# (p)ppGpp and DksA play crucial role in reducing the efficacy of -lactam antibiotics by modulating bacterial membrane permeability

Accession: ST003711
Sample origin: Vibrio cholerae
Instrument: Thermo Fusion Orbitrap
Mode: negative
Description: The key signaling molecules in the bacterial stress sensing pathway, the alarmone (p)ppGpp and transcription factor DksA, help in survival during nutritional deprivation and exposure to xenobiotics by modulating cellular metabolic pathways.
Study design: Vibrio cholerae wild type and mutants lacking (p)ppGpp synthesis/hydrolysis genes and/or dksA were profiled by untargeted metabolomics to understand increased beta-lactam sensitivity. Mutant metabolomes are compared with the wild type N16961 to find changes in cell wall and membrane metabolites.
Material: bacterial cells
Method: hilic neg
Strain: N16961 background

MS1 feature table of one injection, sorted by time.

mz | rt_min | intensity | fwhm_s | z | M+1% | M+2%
480.7239 | 6.52 | 1.1e4 | 20 | - | - | -
196.9447 | 6.52 | 1.0e4 | 23 | - | - | -
542.7241 | 6.52 | 9.4e3 | 14 | - | - | -
288.8246 | 6.52 | 8.6e3 | 14 | - | - | -
580.6985 | 6.52 | 8.3e3 | 14 | - | - | -
506.7663 | 6.52 | 7.7e3 | 16 | - | - | -
270.8768 | 6.52 | 7.3e3 | 23 | - | - | -
616.6565 | 6.52 | 6.4e3 | 18 | - | - | -
123.0279 | 6.52 | 6.3e3 | 60 | - | - | -
136.8630 | 6.52 | 5.9e3 | 18 | - | - | -
112.0402 | 6.52 | 5.5e3 | 58 | - | - | -
113.0606 | 6.52 | 5.3e3 | 51 | - | - | -
291.0275 | 6.52 | 5.3e3 | 35 | - | - | -
698.6600 | 6.52 | 5.1e3 | 9 | - | - | -
442.7681 | 6.55 | 2.6e4 | 20 | - | - | -
172.8990 | 6.55 | 2.5e4 | 25 | - | - | -
356.0868 | 6.55 | 1.5e4 | 7 | - | - | -
444.7657 | 6.55 | 1.3e4 | 23 | - | - | -
228.0280 | 6.55 | 1.2e4 | 23 | - | - | -
366.7911 | 6.55 | 1.1e4 | 30 | - | - | -
180.8399 | 6.55 | 9.6e3 | 27 | - | - | -
428.7915 | 6.55 | 9.5e3 | 34 | - | - | -
464.7499 | 6.55 | 8.7e3 | 21 | - | - | -
516.7008 | 6.55 | 8.6e3 | 20 | - | - | -
418.7237 | 6.55 | 8.2e3 | 16 | - | - | -
390.8174 | 6.55 | 7.1e3 | 12 | - | - | -
652.6339 | 6.55 | 7.0e3 | 11 | - | - | -
564.7244 | 6.55 | 6.9e3 | 16 | - | - | -
177.0920 | 6.55 | 6.6e3 | 53 | - | - | -
482.7215 | 6.55 | 6.2e3 | 11 | - | - | -
512.8777 | 6.55 | 5.6e3 | 14 | - | - | -
163.0399 | 6.55 | 5.6e3 | 41 | - | - | -
404.7470 | 6.55 | 5.4e3 | 28 | - | - | -
306.8352 | 6.58 | 5.1e4 | 25 | - | - | -
290.8613 | 6.58 | 2.6e4 | 35 | - | - | -
382.7652 | 6.58 | 1.8e4 | 25 | - | - | -
380.7678 | 6.58 | 1.7e4 | 28 | - | - | -
344.7912 | 6.58 | 1.5e4 | 35 | - | - | -
268.8794 | 6.58 | 1.4e4 | 30 | - | - | -
406.8097 | 6.58 | 1.4e4 | 28 | - | - | -
284.7881 | 6.58 | 8.6e3 | 28 | - | - | -
266.8169 | 6.58 | 8.5e3 | 30 | - | - | -
103.0399 | 6.58 | 7.1e3 | 64 | - | - | -
456.6977 | 6.58 | 6.7e3 | 32 | - | - | -
526.7504 | 6.58 | 6.6e3 | 11 | - | - | -
554.6565 | 6.58 | 6.6e3 | 18 | - | - | -
600.6829 | 6.58 | 6.2e3 | 21 | - | - | -
556.6537 | 6.58 | 6.1e3 | 12 | - | - | -
414.8412 | 6.58 | 5.9e3 | 39 | - | - | -
244.1669 | 6.58 | 5.2e3 | 11 | - | - | -
384.7628 | 6.58 | 5.1e3 | 21 | - | - | -
218.0065 | 6.58 | 4.9e3 | 32 | - | - | -
130.0589 | 6.58 | 4.8e3 | 21 | - | - | -
116.9284 | 6.61 | 2.8e4 | 37 | - | - | -
404.8123 | 6.61 | 2.8e4 | 34 | - | - | -
154.9282 | 6.61 | 2.6e4 | 28 | - | - | -
308.8326 | 6.61 | 2.3e4 | 27 | - | - | -
388.8384 | 6.61 | 1.9e4 | 34 | - | - | -
412.8828 | 6.61 | 1.7e4 | 37 | - | - | -
242.0437 | 6.61 | 1.4e4 | 12 | - | - | -
562.7270 | 6.61 | 1.2e4 | 12 | - | - | -
130.9572 | 6.61 | 1.2e4 | 25 | - | - | -
276.9499 | 6.61 | 1.0e4 | 37 | - | - | -
292.8587 | 6.61 | 9.2e3 | 30 | - | - | -
518.6981 | 6.61 | 8.4e3 | 27 | - | - | -
118.9181 | 6.61 | 8.0e3 | 51 | - | - | -
156.9252 | 6.61 | 7.6e3 | 25 | - | - | -
540.7453 | 6.61 | 7.5e3 | 35 | - | - | -
420.7211 | 6.61 | 7.3e3 | 32 | - | - | -
474.9218 | 6.61 | 6.7e3 | 18 | - | - | -
500.7269 | 6.61 | 6.5e3 | 14 | - | - | -
257.2399 | 6.61 | 5.9e3 | 35 | - | - | -
466.7475 | 6.61 | 5.5e3 | 9 | - | - | -
368.8538 | 6.61 | 5.4e3 | 28 | - | - | -
156.0012 | 6.61 | 5.3e3 | 32 | - | - | -
135.9708 | 6.61 | 5.2e3 | 34 | - | - | -
274.8874 | 6.61 | 5.1e3 | 28 | - | - | -
520.6954 | 6.61 | 5.0e3 | 14 | - | - | -
438.7264 | 6.61 | 4.9e3 | 21 | - | - | -
94.9249 | 6.64 | 1.7e4 | 32 | - | - | -
159.9652 | 6.64 | 1.5e4 | 30 | - | - | -
376.9449 | 6.64 | 1.5e4 | 30 | - | - | -
364.7938 | 6.64 | 1.3e4 | 27 | - | - | -
502.7895 | 6.64 | 1.2e4 | 32 | - | - | -
143.9155 | 6.64 | 9.8e3 | 35 | - | - | -
390.8359 | 6.64 | 9.0e3 | 32 | - | - | -
194.9059 | 6.64 | 7.9e3 | 25 | - | - | -
244.8349 | 6.64 | 6.6e3 | 23 | - | - | -
268.8141 | 6.64 | 6.0e3 | 27 | - | - | -
222.9681 | 6.64 | 5.9e3 | 32 | - | - | -
638.6568 | 6.64 | 5.7e3 | 14 | - | - | -
402.7496 | 6.64 | 5.7e3 | 28 | - | - | -
246.8321 | 6.64 | 5.2e3 | 27 | - | - | -
375.2485 | 6.64 | 5.2e3 | 37 | - | - | -
540.6798 | 6.64 | 5.2e3 | 18 | - | - | -
155.0461 | 6.64 | 5.2e3 | 30 | - | - | -
326.1109 | 6.64 | 5.0e3 | 62 | - | - | -
135.9208 | 6.67 | 1.4e4 | 30 | - | - | -
169.8772 | 6.67 | 1.4e4 | 46 | - | - | -
328.8173 | 6.67 | 1.1e4 | 30 | - | - | -
140.9860 | 6.67 | 6.2e3 | 41 | - | - | -
440.7238 | 6.67 | 5.7e3 | 27 | - | - | -
173.0819 | 6.67 | 5.6e3 | 34 | - | - | -
78.9187 | 6.67 | 5.4e3 | 32 | - | - | -
358.7207 | 6.67 | 5.1e3 | 27 | - | - | -
554.6749 | 6.67 | 4.9e3 | 14 | - | - | -
539.1388 | 6.70 | 4.3e4 | 9 | - | - | -
341.1091 | 6.70 | 2.3e4 | 9 | - | - | -
601.1391 | 6.70 | 2.0e4 | 7 | - | - | -
549.1676 | 6.70 | 1.6e4 | 5 | - | - | -
282.7908 | 6.70 | 1.5e4 | 27 | - | - | -
366.8564 | 6.70 | 7.9e3 | 30 | - | - | -
454.7005 | 6.70 | 7.1e3 | 32 | - | - | -
274.1411 | 6.70 | 5.9e3 | 7 | - | - | -
215.0099 | 6.70 | 5.8e3 | 44 | - | - | -
178.8429 | 6.73 | 1.5e4 | 41 | - | - | -
661.1603 | 6.73 | 1.4e4 | 7 | - | - | -
504.7870 | 6.73 | 7.9e3 | 32 | - | - | -
480.7422 | 6.73 | 7.1e3 | 30 | - | - | -
185.1547 | 6.73 | 6.9e3 | 60 | - | - | -
372.8644 | 6.73 | 6.8e3 | 25 | - | - | -
474.2216 | 6.73 | 6.4e3 | 50 | - | - | -
134.9444 | 6.73 | 6.3e3 | 18 | - | - | -
171.8742 | 6.73 | 6.1e3 | 30 | - | - | -
242.9855 | 6.73 | 5.2e3 | 39 | - | - | -
628.1544 | 6.75 | 1.7e4 | 7 | - | - | -
486.8155 | 6.75 | 1.3e4 | 28 | - | - | -
213.1497 | 6.75 | 5.8e3 | 44 | - | - | -
118.0409 | 6.75 | 5.5e3 | 57 | - | - | -
215.0328 | 6.75 | 5.3e3 | 30 | - | - | -
236.9714 | 6.75 | 5.2e3 | 35 | - | - | -
345.1782 | 6.78 | 2.4e4 | 7 | - | - | -
174.9924 | 6.78 | 1.4e4 | 41 | - | - | -
178.8404 | 6.78 | 1.0e4 | 30 | - | - | -
510.8599 | 6.78 | 9.6e3 | 28 | - | - | -
478.7449 | 6.78 | 9.3e3 | 28 | - | - | -
464.7682 | 6.78 | 9.0e3 | 27 | - | - | -
488.8129 | 6.78 | 8.0e3 | 28 | - | - | -
135.0310 | 6.78 | 7.5e3 | 25 | - | - | -
143.0349 | 6.78 | 5.9e3 | 23 | - | - | -
390.7966 | 6.78 | 5.2e3 | 28 | - | - | -
121.0391 | 6.78 | 4.8e3 | 21 | - | - | -
298.9317 | 6.78 | 4.8e3 | 27 | - | - | -
134.0471 | 6.81 | 4.4e4 | 9 | - | - | -
150.0018 | 6.81 | 1.2e4 | 149 | - | - | -
391.0211 | 6.81 | 1.0e4 | 66 | - | - | -
112.9991 | 6.81 | 6.9e3 | 62 | - | - | -
435.2696 | 6.81 | 6.8e3 | 39 | - | - | -
102.9566 | 6.81 | 6.2e3 | 32 | - | - | -
110.8988 | 6.84 | 4.4e4 | 34 | - | - | -
118.9694 | 6.84 | 2.1e4 | 27 | - | - | -
254.8848 | 6.84 | 1.6e4 | 30 | - | - | -
176.8433 | 6.84 | 1.5e4 | 41 | - | - | -
248.9734 | 6.84 | 8.1e3 | 53 | - | - | -
160.9113 | 6.84 | 7.2e3 | 43 | - | - | -
586.7902 | 6.84 | 6.6e3 | 28 | - | - | -
524.7719 | 6.84 | 6.4e3 | 35 | - | - | -
92.0252 | 6.84 | 6.2e3 | 51 | - | - | -
442.8258 | 6.84 | 5.4e3 | 16 | - | - | -
136.0515 | 6.84 | 4.9e3 | 28 | - | - | -
434.8647 | 6.84 | 4.8e3 | 19 | - | - | -
624.7460 | 6.84 | 4.7e3 | 23 | - | - | -
106.0409 | 6.87 | 1.6e4 | 50 | - | - | -
273.0319 | 6.87 | 1.1e4 | 9 | - | - | -
180.8400 | 6.87 | 9.4e3 | 16 | - | - | -
330.8146 | 6.87 | 9.2e3 | 28 | - | - | -
600.7665 | 6.87 | 8.9e3 | 27 | - | - | -
225.1861 | 6.87 | 7.5e3 | 64 | - | - | -
151.0611 | 6.87 | 6.8e3 | 57 | - | - | -
158.0821 | 6.87 | 5.8e3 | 41 | - | - | -
162.9398 | 6.87 | 5.1e3 | 27 | - | - | -
470.8414 | 6.87 | 4.9e3 | 23 | - | - | -
91.0300 | 6.90 | 1.4e4 | 35 | - | - | -
763.1921 | 6.90 | 1.1e4 | 7 | - | - | -
232.8374 | 6.90 | 5.7e3 | 18 | - | - | -
568.8185 | 6.90 | 4.9e3 | 23 | - | - | -
189.0880 | 6.93 | 5.3e4 | 7 | - | - | -
134.0470 | 6.93 | 3.6e4 | 9 | - | - | -
725.2362 | 6.93 | 3.2e4 | 7 | - | - | -
92.9278 | 6.93 | 2.4e4 | 32 | - | - | -
109.0406 | 6.93 | 1.4e4 | 62 | - | - | -
227.0441 | 6.93 | 9.3e3 | 7 | - | - | -
230.8403 | 6.93 | 8.0e3 | 25 | - | - | -
462.7711 | 6.93 | 8.0e3 | 28 | - | - | -
158.9116 | 6.93 | 7.4e3 | 30 | - | - | -
151.0400 | 6.93 | 6.9e3 | 46 | - | - | -
123.0086 | 6.93 | 6.5e3 | 119 | - | - | -
143.9913 | 6.93 | 6.1e3 | 25 | - | - | -
167.8775 | 6.96 | 1.5e4 | 67 | - | - | -
584.7926 | 6.96 | 8.2e3 | 28 | - | - | -
262.8456 | 6.96 | 8.0e3 | 28 | - | - | -
112.8959 | 6.96 | 8.0e3 | 32 | - | - | -
560.7480 | 6.96 | 7.8e3 | 19 | - | - | -
167.9832 | 6.96 | 7.1e3 | 28 | - | - | -
256.8821 | 6.96 | 6.9e3 | 19 | - | - | -
562.7456 | 6.96 | 6.9e3 | 23 | - | - | -
682.7696 | 6.96 | 6.4e3 | 25 | - | - | -
119.9468 | 6.96 | 5.6e3 | 30 | - | - | -
622.7487 | 6.96 | 4.9e3 | 27 | - | - | -
99.0062 | 6.99 | 2.3e4 | 28 | - | - | -
